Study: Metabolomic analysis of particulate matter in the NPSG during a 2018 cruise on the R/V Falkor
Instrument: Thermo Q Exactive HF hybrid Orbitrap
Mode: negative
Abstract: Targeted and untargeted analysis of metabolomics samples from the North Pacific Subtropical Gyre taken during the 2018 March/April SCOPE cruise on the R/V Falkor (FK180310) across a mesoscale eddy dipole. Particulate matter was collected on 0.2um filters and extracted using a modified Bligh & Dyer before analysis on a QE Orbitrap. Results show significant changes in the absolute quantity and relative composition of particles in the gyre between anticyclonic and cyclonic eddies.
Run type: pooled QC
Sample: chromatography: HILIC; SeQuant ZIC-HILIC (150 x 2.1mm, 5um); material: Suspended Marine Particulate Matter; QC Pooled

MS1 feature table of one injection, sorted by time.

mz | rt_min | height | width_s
171.067 | 5.29 | 2.6e5 | 14
131.035 | 5.29 | 2.5e5 | 13
114.019 | 5.29 | 2.0e5 | 36
100.039 | 5.29 | 1.1e5 | 36
125.035 | 5.29 | 1.1e5 | 7
227.129 | 5.29 | 9.3e4 | 12
60.869 | 5.30 | 5.4e5 | 9
121.051 | 5.30 | 2.7e5 | 11
130.040 | 5.30 | 2.7e5 | 8
60.957 | 5.30 | 2.5e5 | 14
137.035 | 5.30 | 1.2e5 | 6
148.051 | 5.32 | 2.9e5 | 15
138.066 | 5.32 | 2.0e5 | 31
227.315 | 5.33 | 2.2e5 | 32
120.056 | 5.35 | 4.3e5 | 14
60.957 | 5.35 | 2.9e5 | 48
168.004 | 5.35 | 1.0e5 | 6
271.119 | 5.37 | 1.8e5 | 98
307.140 | 5.37 | 1.4e5 | 21
157.015 | 5.37 | 1.1e5 | 33
239.140 | 5.37 | 1.0e5 | 20
134.981 | 5.37 | 9.1e4 | 6
93.008 | 5.38 | 1.0e5 | 8
80.916 | 5.40 | 1.5e5 | 12
61.036 | 5.41 | 2.6e5 | 90
117.091 | 5.43 | 9.1e4 | 6
61.009 | 5.44 | 1.9e5 | 27
60.974 | 5.46 | 1.9e5 | 17
113.034 | 5.46 | 7.1e4 | 9
145.051 | 5.48 | 4.5e5 | 6
118.040 | 5.48 | 2.4e5 | 19
336.328 | 5.48 | 2.1e5 | 26
227.201 | 5.48 | 1.4e5 | 7
115.039 | 5.48 | 1.3e5 | 20
60.870 | 5.49 | 5.3e5 | 7
99.019 | 5.49 | 1.0e5 | 5
168.004 | 5.49 | 9.2e4 | 8
158.007 | 5.49 | 8.5e4 | 9
315.145 | 5.52 | 1.0e5 | 8
61.009 | 5.54 | 2.1e5 | 23
227.315 | 5.57 | 1.6e5 | 17
303.145 | 5.57 | 1.3e5 | 60
100.039 | 5.57 | 1.1e5 | 17
173.957 | 5.57 | 9.3e4 | 6
227.129 | 5.58 | 9.9e4 | 6
154.946 | 5.60 | 4.3e5 | 43
125.035 | 5.60 | 1.1e5 | 18
213.073 | 5.60 | 1.1e5 | 7
97.039 | 5.60 | 1.1e5 | 5
257.103 | 5.62 | 1.5e5 | 36
155.070 | 5.62 | 1.3e5 | 73
151.039 | 5.62 | 8.8e4 | 17
247.119 | 5.65 | 1.3e5 | 13
80.916 | 5.65 | 1.2e5 | 46
113.060 | 5.65 | 9.2e4 | 5
287.114 | 5.66 | 1.0e5 | 17
128.034 | 5.66 | 8.0e4 | 11
61.009 | 5.68 | 1.8e5 | 29
95.024 | 5.68 | 1.3e5 | 21
391.198 | 5.69 | 1.4e5 | 24
191.092 | 5.69 | 8.4e4 | 7
114.019 | 5.71 | 1.7e5 | 6
134.071 | 5.72 | 9.0e4 | 7
68.013 | 5.74 | 3.7e5 | 10
65.013 | 5.74 | 2.8e5 | 8
110.035 | 5.74 | 2.1e5 | 17
227.311 | 5.74 | 2.1e5 | 50
172.976 | 5.74 | 1.2e5 | 10
120.056 | 5.75 | 5.2e5 | 7
105.045 | 5.75 | 5.0e5 | 7
145.051 | 5.75 | 4.0e5 | 14
147.067 | 5.75 | 2.2e5 | 11
133.051 | 5.75 | 2.1e5 | 20
165.019 | 5.75 | 1.5e5 | 30
119.060 | 5.75 | 1.1e5 | 9
171.067 | 5.77 | 3.2e5 | 8
118.040 | 5.77 | 2.8e5 | 6
75.008 | 5.77 | 1.6e5 | 33
121.040 | 5.77 | 1.5e5 | 9
137.035 | 5.77 | 1.1e5 | 15
108.056 | 5.77 | 9.2e4 | 7
187.061 | 5.78 | 1.1e5 | 27
245.140 | 5.78 | 8.5e4 | 10
116.933 | 5.80 | 4.1e5 | 184
375.203 | 5.81 | 1.4e5 | 30
227.315 | 5.81 | 1.3e5 | 17
227.201 | 5.81 | 1.0e5 | 8
61.002 | 5.83 | 5.1e5 | 6
80.011 | 5.83 | 1.3e5 | 21
136.076 | 5.85 | 1.2e5 | 35
199.097 | 5.85 | 1.2e5 | 10
96.984 | 5.85 | 1.1e5 | 20
113.060 | 5.88 | 9.6e4 | 7
173.957 | 5.89 | 6.7e4 | 4
315.145 | 5.91 | 1.2e5 | 63
257.140 | 5.91 | 1.1e5 | 7
125.060 | 5.91 | 6.8e4 | 4
375.203 | 5.92 | 1.7e5 | 15
82.040 | 5.94 | 5.5e5 | 5
82.029 | 5.94 | 3.5e5 | 5
65.997 | 5.94 | 3.1e5 | 29
122.035 | 5.94 | 2.7e5 | 8
97.040 | 5.94 | 1.7e5 | 5
305.124 | 5.94 | 1.4e5 | 85
101.023 | 5.94 | 1.3e5 | 13
229.144 | 5.94 | 1.1e5 | 20
90.009 | 5.94 | 9.3e4 | 8
108.056 | 5.95 | 2.6e5 | 8
391.198 | 5.95 | 1.2e5 | 24
243.087 | 5.95 | 1.2e5 | 16
335.172 | 5.97 | 1.9e5 | 59
229.108 | 5.97 | 1.4e5 | 44
317.161 | 5.98 | 2.6e5 | 53
219.124 | 6.00 | 1.6e5 | 66
113.060 | 6.00 | 1.5e5 | 12
245.139 | 6.00 | 9.3e4 | 30
60.974 | 6.01 | 1.5e5 | 53
136.076 | 6.01 | 1.1e5 | 37
115.039 | 6.01 | 9.5e4 | 17
275.114 | 6.03 | 2.3e5 | 54
173.957 | 6.03 | 8.8e4 | 5
157.015 | 6.03 | 8.4e4 | 5
131.035 | 6.04 | 3.4e5 | 6
61.010 | 6.06 | 1.6e5 | 7
96.984 | 6.06 | 8.9e4 | 6
121.051 | 6.07 | 3.6e5 | 17
147.067 | 6.07 | 2.9e5 | 9
235.082 | 6.07 | 1.3e5 | 13
191.092 | 6.07 | 1.2e5 | 13
241.108 | 6.07 | 1.1e5 | 26
135.055 | 6.07 | 1.0e5 | 11
263.114 | 6.09 | 1.5e5 | 85
214.080 | 6.09 | 1.1e5 | 6
287.114 | 6.09 | 8.8e4 | 7
127.039 | 6.10 | 2.0e5 | 18
60.975 | 6.10 | 1.9e5 | 43
60.980 | 6.10 | 1.9e5 | 26
278.133 | 6.10 | 1.5e5 | 6
331.140 | 6.10 | 1.3e5 | 7
329.161 | 6.10 | 1.3e5 | 18
187.061 | 6.10 | 1.1e5 | 16
154.086 | 6.10 | 9.0e4 | 6
277.166 | 6.12 | 8.5e4 | 14
217.072 | 6.13 | 1.1e5 | 16
65.013 | 6.15 | 5.7e5 | 5
92.024 | 6.15 | 5.2e5 | 4
120.056 | 6.15 | 4.9e5 | 5
105.045 | 6.15 | 4.8e5 | 5
68.013 | 6.15 | 4.2e5 | 3
123.055 | 6.15 | 4.1e5 | 5
82.029 | 6.15 | 4.0e5 | 8
148.051 | 6.15 | 3.8e5 | 5
130.040 | 6.15 | 3.7e5 | 21
134.035 | 6.15 | 3.6e5 | 5
136.051 | 6.15 | 3.6e5 | 5
118.040 | 6.15 | 3.4e5 | 7
163.062 | 6.15 | 3.3e5 | 6
124.051 | 6.15 | 3.2e5 | 4
81.045 | 6.15 | 3.2e5 | 5
157.051 | 6.15 | 3.1e5 | 5
111.055 | 6.15 | 3.0e5 | 3
150.066 | 6.15 | 2.8e5 | 9
185.081 | 6.15 | 2.6e5 | 55
138.066 | 6.15 | 2.3e5 | 3
110.035 | 6.15 | 2.3e5 | 12
96.056 | 6.15 | 2.3e5 | 18
107.024 | 6.15 | 2.2e5 | 6
173.082 | 6.15 | 2.1e5 | 6
162.066 | 6.15 | 1.9e5 | 20
95.024 | 6.15 | 1.9e5 | 7
99.019 | 6.15 | 1.9e5 | 19
114.019 | 6.15 | 1.8e5 | 5
144.056 | 6.15 | 1.7e5 | 15
198.078 | 6.15 | 1.7e5 | 11
111.019 | 6.15 | 1.6e5 | 30
75.008 | 6.15 | 1.6e5 | 15
125.035 | 6.15 | 1.4e5 | 7
146.035 | 6.15 | 1.3e5 | 11
93.008 | 6.15 | 1.1e5 | 4
60.870 | 6.16 | 5.7e5 | 15
171.067 | 6.16 | 3.4e5 | 10
84.008 | 6.16 | 1.6e5 | 147
146.071 | 6.16 | 1.4e5 | 31
203.056 | 6.16 | 8.8e4 | 5
171.138 | 6.18 | 1.6e5 | 67
261.135 | 6.21 | 1.2e5 | 10
227.128 | 6.21 | 9.0e4 | 15
194.905 | 6.21 | 8.7e4 | 15
61.009 | 6.22 | 1.9e5 | 44
130.086 | 6.22 | 1.4e5 | 14
257.140 | 6.24 | 9.5e4 | 9
82.029 | 6.25 | 3.6e5 | 5
227.309 | 6.27 | 1.9e5 | 27
171.102 | 6.27 | 1.4e5 | 72
173.957 | 6.27 | 1.1e5 | 6
129.055 | 6.29 | 3.0e5 | 225
78.918 | 6.29 | 1.2e5 | 50
301.129 | 6.29 | 1.1e5 | 6
217.108 | 6.30 | 2.1e5 | 119
247.119 | 6.30 | 1.4e5 | 26
